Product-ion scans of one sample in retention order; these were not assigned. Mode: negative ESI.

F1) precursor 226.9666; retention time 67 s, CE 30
> 67.155: 637
> 69.538: 468
> 72.169: 457
> 80.200: 576
> 98.681: 486
> 112.304: 555
> 130.986: 576
> 131.742: 436
> 135.756: 546
> 158.979: 1000
> 206.486: 518
> 210.212: 449

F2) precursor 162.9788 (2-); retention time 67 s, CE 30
> 53.290: 7
> 56.128: 8
> 79.958: 136
> 82.533: 8
> 83.795: 8
> 91.719: 8
> 130.997: 17
> 162.979: 1000
> 246.000: 137
> 247.004: 16

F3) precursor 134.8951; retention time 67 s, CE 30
> 43.040: 45
> 134.895: 1000

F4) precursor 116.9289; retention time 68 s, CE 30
> 73.030: 23
> 99.926: 21
> 116.929: 1000

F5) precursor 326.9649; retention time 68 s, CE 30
> 59.910: 9
> 85.114: 9
> 92.049: 9
> 100.934: 11
> 126.005: 9
> 170.097: 8
> 246.977: 17
> 247.008: 254
> 247.041: 18
> 248.009: 11
> 326.965: 1000

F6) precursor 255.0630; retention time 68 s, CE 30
> 84.600: 85
> 112.041: 109
> 125.036: 1000

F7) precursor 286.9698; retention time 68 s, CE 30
> 51.166: 40
> 90.485: 38
> 107.467: 53
> 117.341: 37
> 207.013: 467
> 219.403: 39
> 286.970: 1000

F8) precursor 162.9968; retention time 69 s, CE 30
> 79.958: 1000
> 82.030: 44
> 130.998: 183

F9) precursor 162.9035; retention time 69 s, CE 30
> 79.958: 1000
> 82.030: 109
> 130.998: 146
> 162.904: 219

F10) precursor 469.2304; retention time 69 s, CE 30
> 58.007: 244
> 66.904: 235
> 186.791: 240
> 241.989: 243
> 411.226: 354
> 451.226: 368
> 469.233: 1000

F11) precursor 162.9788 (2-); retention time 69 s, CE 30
> 79.958: 120
> 130.998: 20
> 162.979: 1000
> 164.479: 8
> 246.000: 119
> 246.033: 7
> 247.003: 16
> 261.995: 13

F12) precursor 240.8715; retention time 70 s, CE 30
> 83.027: 18
> 104.113: 22
> 129.056: 36
> 159.133: 21
> 173.046: 87
> 197.132: 126
> 240.871: 1000

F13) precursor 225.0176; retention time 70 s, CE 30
> 53.702: 887
> 60.171: 967
> 91.566: 856
> 112.523: 938
> 115.545: 1000

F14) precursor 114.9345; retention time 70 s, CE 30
> 62.024: 72
> 69.268: 85
> 92.390: 90
> 105.252: 84
> 114.934: 1000

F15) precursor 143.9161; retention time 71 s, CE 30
> 41.805: 110
> 54.755: 136
> 56.469: 104
> 65.382: 104
> 99.845: 121
> 99.926: 1000
> 120.591: 140
> 143.916: 221

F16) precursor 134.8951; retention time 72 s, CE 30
> 50.584: 40
> 65.624: 38
> 67.396: 39
> 72.207: 38
> 118.659: 40
> 134.895: 1000

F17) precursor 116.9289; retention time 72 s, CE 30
> 73.030: 14
> 99.926: 20
> 116.929: 1000

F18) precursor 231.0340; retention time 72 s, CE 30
> 62.302: 240
> 79.958: 1000
> 172.512: 258
> 231.033: 581

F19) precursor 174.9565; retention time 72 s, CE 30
> 44.998: 241
> 59.045: 63
> 86.033: 71
> 112.049: 62
> 118.967: 138
> 146.962: 1000
> 156.945: 91
> 174.957: 104

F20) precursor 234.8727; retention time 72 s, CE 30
> 90.880: 182
> 147.065: 188
> 201.022: 199
> 234.872: 1000

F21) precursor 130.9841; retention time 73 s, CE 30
> 75.916: 393
> 101.090: 344
> 102.989: 1000

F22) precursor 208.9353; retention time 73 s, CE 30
> 48.260: 930
> 55.936: 979
> 62.104: 865
> 97.257: 1000
> 146.434: 882
> 157.311: 961

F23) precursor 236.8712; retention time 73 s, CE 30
> 97.982: 311
> 150.909: 334
> 202.015: 323
> 236.872: 1000

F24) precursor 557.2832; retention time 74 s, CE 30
> 102.855: 336
> 324.662: 366
> 499.280: 356
> 557.287: 1000

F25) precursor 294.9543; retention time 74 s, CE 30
> 58.578: 381
> 58.603: 383
> 69.739: 439
> 94.686: 414
> 126.239: 411
> 148.756: 363
> 158.979: 1000

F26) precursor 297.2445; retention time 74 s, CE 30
> 142.456: 235
> 297.245: 1000

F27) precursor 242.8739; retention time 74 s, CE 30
> 62.348: 333
> 66.774: 299
> 77.636: 315
> 146.961: 369
> 150.718: 286
> 242.873: 1000

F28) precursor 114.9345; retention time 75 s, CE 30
> 45.538: 68
> 52.649: 71
> 66.309: 57
> 68.422: 62
> 114.935: 1000

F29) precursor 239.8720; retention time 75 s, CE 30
> 50.920: 179
> 90.958: 153
> 131.110: 191
> 210.164: 197
> 239.873: 1000

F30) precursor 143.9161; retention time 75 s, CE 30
> 45.761: 100
> 51.598: 103
> 53.394: 103
> 99.926: 1000
> 143.916: 273

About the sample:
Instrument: Thermo Orbitrap Exploris 120
Group: thermophile
Strain: isolate FR1
Treatment: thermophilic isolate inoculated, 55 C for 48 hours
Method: negative ion mode
Material: sterilized milk culture
Run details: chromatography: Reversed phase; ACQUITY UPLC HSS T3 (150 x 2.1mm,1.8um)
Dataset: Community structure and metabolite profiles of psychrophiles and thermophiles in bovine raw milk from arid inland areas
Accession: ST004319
